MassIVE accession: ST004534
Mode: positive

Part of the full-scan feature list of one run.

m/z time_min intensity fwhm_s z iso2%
421.451 0.51 2.1e3 6 - -
424.203 0.51 2.0e3 7 - -
415.175 0.51 2.0e3 6 - -
443.388 0.51 2.0e3 4 - -
407.116 0.51 1.9e3 6 - -
436.372 0.51 1.9e3 6 - -
426.280 0.51 1.9e3 7 - -
419.216 0.51 1.7e3 7 - -
402.254 0.51 1.6e3 7 - -
410.436 0.51 1.6e3 6 - -
417.246 0.51 1.4e3 8 - -
443.223 0.51 1.4e3 4 - -
424.452 0.51 1.3e3 7 - -
402.881 0.51 1.2e3 4 - -
428.474 0.51 1.2e3 6 - -
435.234 0.51 1.2e3 7 - -
414.938 0.51 1.2e3 9 - -
446.254 0.51 1.2e3 6 - -
444.368 0.51 1.2e3 8 - -
419.166 0.51 1.1e3 6 - -
438.238 0.51 1.1e3 6 - -
465.466 0.55 4.1e3 9 - -
471.497 0.55 3.6e3 8 - -
468.281 0.57 4.3e3 9 - -
454.463 0.57 3.5e3 3 - -
456.317 0.58 5.8e3 9 - -
470.259 0.58 5.4e3 9 - -
453.281 0.58 2.9e3 4 - -
456.295 0.60 4.8e3 9 - -
453.320 0.60 4.7e3 9 - -
474.470 0.60 4.1e3 9 - -
466.461 0.60 3.0e3 4 - -
457.313 0.60 2.6e3 8 - -
454.359 0.61 7.2e3 9 - -
456.263 0.61 4.7e3 6 - -
455.264 0.61 3.7e3 9 - -
488.324 0.61 3.3e3 9 - -
484.292 0.62 6.1e3 9 - -
476.260 0.62 5.4e3 9 - -
464.450 0.62 4.5e3 9 - -
450.299 0.62 4.4e3 8 - -
451.322 0.62 3.7e3 8 - -
457.243 0.62 3.5e3 6 - -
490.250 0.62 3.4e3 5 - -
471.456 0.62 3.4e3 7 - -
459.198 0.62 2.9e3 6 - -
463.130 0.62 2.4e3 7 - -
465.267 0.63 1.1e4 9 - -
473.468 0.63 8.4e3 9 - -
461.238 0.63 7.2e3 9 - -
459.531 0.63 6.6e3 9 - -
493.498 0.63 5.6e3 9 - -
453.302 0.63 5.4e3 9 - -
464.232 0.63 4.8e3 9 - -
467.301 0.63 4.3e3 9 - -
484.347 0.63 4.0e3 9 - -
460.330 0.63 3.9e3 9 - -
493.313 0.63 3.8e3 9 - -
455.421 0.63 3.8e3 9 - -
466.330 0.63 3.6e3 9 - -
491.946 0.63 2.8e3 5 - -
479.393 0.64 1.1e4 9 - -
450.357 0.64 9.8e3 9 - -
453.336 0.64 8.2e3 5 - -
455.352 0.64 6.7e3 9 - -
488.302 0.64 6.2e3 9 - -
470.420 0.64 5.9e3 9 - -
473.434 0.64 5.7e3 9 - -
468.195 0.64 4.8e3 9 - -
467.315 0.64 4.6e3 8 - -
453.249 0.64 4.1e3 9 - -
458.329 0.64 4.1e3 4 - -
457.294 0.64 3.9e3 9 - -
486.994 0.64 3.9e3 9 - -
452.009 0.64 3.9e3 9 - -
466.219 0.64 3.3e3 8 - -
476.326 0.64 3.0e3 8 - -
471.420 0.66 8.9e3 9 - -
478.399 0.66 8.3e3 9 - -
456.352 0.66 8.2e3 9 - -
487.379 0.66 7.1e3 9 - -
462.498 0.66 6.9e3 9 - -
478.250 0.66 6.5e3 9 - -
450.377 0.66 5.7e3 9 - -
451.431 0.66 5.5e3 9 - -
455.391 0.66 5.4e3 9 - -
472.349 0.66 5.0e3 7 - -
487.110 0.66 4.9e3 9 - -
463.397 0.66 4.5e3 9 - -
487.413 0.66 4.1e3 8 - -
463.231 0.66 4.0e3 9 - -
492.318 0.66 4.0e3 9 - -
488.363 0.66 3.9e3 7 - -
475.451 0.66 3.7e3 9 - -
491.461 0.66 3.5e3 9 - -
484.472 0.67 1.1e4 9 - -
469.416 0.67 8.8e3 9 - -
471.236 0.67 8.7e3 9 - -
452.232 0.67 7.6e3 9 - -
495.941 0.67 7.3e3 9 - -
